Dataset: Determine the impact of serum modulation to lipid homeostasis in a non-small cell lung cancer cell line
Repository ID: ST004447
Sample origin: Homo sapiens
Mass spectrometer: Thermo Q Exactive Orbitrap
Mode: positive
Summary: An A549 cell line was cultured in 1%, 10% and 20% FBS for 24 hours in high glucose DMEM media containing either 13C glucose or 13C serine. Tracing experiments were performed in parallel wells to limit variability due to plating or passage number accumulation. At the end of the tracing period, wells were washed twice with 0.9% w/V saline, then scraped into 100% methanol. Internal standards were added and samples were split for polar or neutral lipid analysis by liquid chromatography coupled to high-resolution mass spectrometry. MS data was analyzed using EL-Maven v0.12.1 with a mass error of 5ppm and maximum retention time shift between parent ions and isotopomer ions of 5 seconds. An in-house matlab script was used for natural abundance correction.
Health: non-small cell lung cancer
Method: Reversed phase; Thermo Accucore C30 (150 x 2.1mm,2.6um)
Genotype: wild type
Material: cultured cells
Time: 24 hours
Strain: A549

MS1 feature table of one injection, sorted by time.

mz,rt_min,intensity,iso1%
973.929,26.00,1.6e5,-
981.955,26.00,1.2e5,62
944.904,26.01,1.7e5,-
692.633,26.02,5.7e5,50
945.907,26.02,3.3e5,-
942.897,26.02,1.6e5,-
966.976,26.02,1.3e5,-
935.874,26.03,4.0e5,72
731.651,26.03,2.0e5,-
953.933,26.04,3.2e5,54
943.900,26.04,2.1e5,-
957.947,26.04,1.9e5,83
956.944,26.04,1.5e5,-
614.587,26.04,1.2e5,-
946.911,26.05,2.2e5,-
941.894,26.05,2.0e5,-
949.920,26.06,4.4e5,59
947.914,26.06,3.8e5,71
730.648,26.06,3.7e5,-
963.966,26.06,2.6e5,48
961.960,26.06,2.1e5,63
967.980,26.06,1.4e5,-
937.880,26.07,5.1e5,52
932.864,26.07,4.7e5,61
955.940,26.08,2.2e5,-
718.649,26.10,4.6e5,53
921.898,26.13,5.3e5,65
694.640,26.13,2.0e5,41
930.928,26.13,1.9e5,-
923.905,26.14,6.1e5,62
919.891,26.14,4.2e5,66
931.931,26.14,3.3e5,-
939.958,26.14,3.1e5,54
910.861,26.14,2.7e5,-
938.954,26.14,2.3e5,-
906.848,26.15,5.1e5,62
935.945,26.15,4.2e5,55
911.864,26.15,4.2e5,54
927.919,26.15,3.6e5,61
933.938,26.15,3.4e5,70
915.878,26.15,1.6e5,89
943.971,26.16,1.4e5,53
909.858,26.17,5.0e5,-
917.885,26.17,2.3e5,88
932.935,26.17,2.2e5,-
356.068,26.19,1.4e5,-
898.893,26.22,1.2e5,-
911.935,26.25,2.2e5,49
905.916,26.25,2.1e5,70
744.665,26.25,2.0e5,68
895.882,26.25,1.8e5,75
893.876,26.25,1.6e5,67
921.970,26.25,1.3e5,-
907.922,26.26,2.4e5,59
897.889,26.26,2.3e5,-
901.903,26.26,2.0e5,45
899.896,26.26,1.6e5,61
885.787,26.26,1.5e5,64
915.949,26.26,1.3e5,-
923.977,26.26,1.1e5,-
917.955,26.27,1.3e5,64
654.618,26.34,5.4e5,46
1060.925,26.40,1.3e5,73
621.599,26.41,1.9e5,-
774.694,26.43,2.8e5,49
770.681,26.45,8.3e5,55
666.657,26.51,1.2e5,-
867.848,26.66,1.6e5,71
877.881,26.66,1.2e5,74
864.837,26.68,2.7e5,65
879.888,26.68,1.3e5,55
600.467,26.70,1.2e5,-
512.378,26.70,1.1e5,-
575.257,26.70,1.1e5,-
894.847,26.71,1.1e5,-
1009.987,26.74,1.4e5,-
989.920,26.75,3.7e5,60
993.934,26.75,2.5e5,65
668.727,26.75,1.3e5,-
1333.321,26.76,2.1e5,104
1000.956,26.76,1.2e5,-
680.632,26.77,4.0e5,42
986.910,26.77,3.0e5,76
991.927,26.78,3.0e5,76
995.940,26.78,2.1e5,61
1001.960,26.78,1.7e5,69
1003.966,26.79,2.0e5,-
1005.973,26.79,1.8e5,67
838.821,26.79,1.7e5,67
704.210,26.79,1.4e5,-
1331.232,26.79,1.3e5,108
841.831,26.79,1.2e5,60
863.905,26.79,1.1e5,57
1011.993,26.79,1.1e5,56
1326.277,26.80,7.4e5,96
677.662,26.80,1.4e5,-
853.872,26.80,1.3e5,47
999.952,26.81,1.2e5,-
680.673,26.82,3.3e5,47
678.666,26.82,2.6e5,49
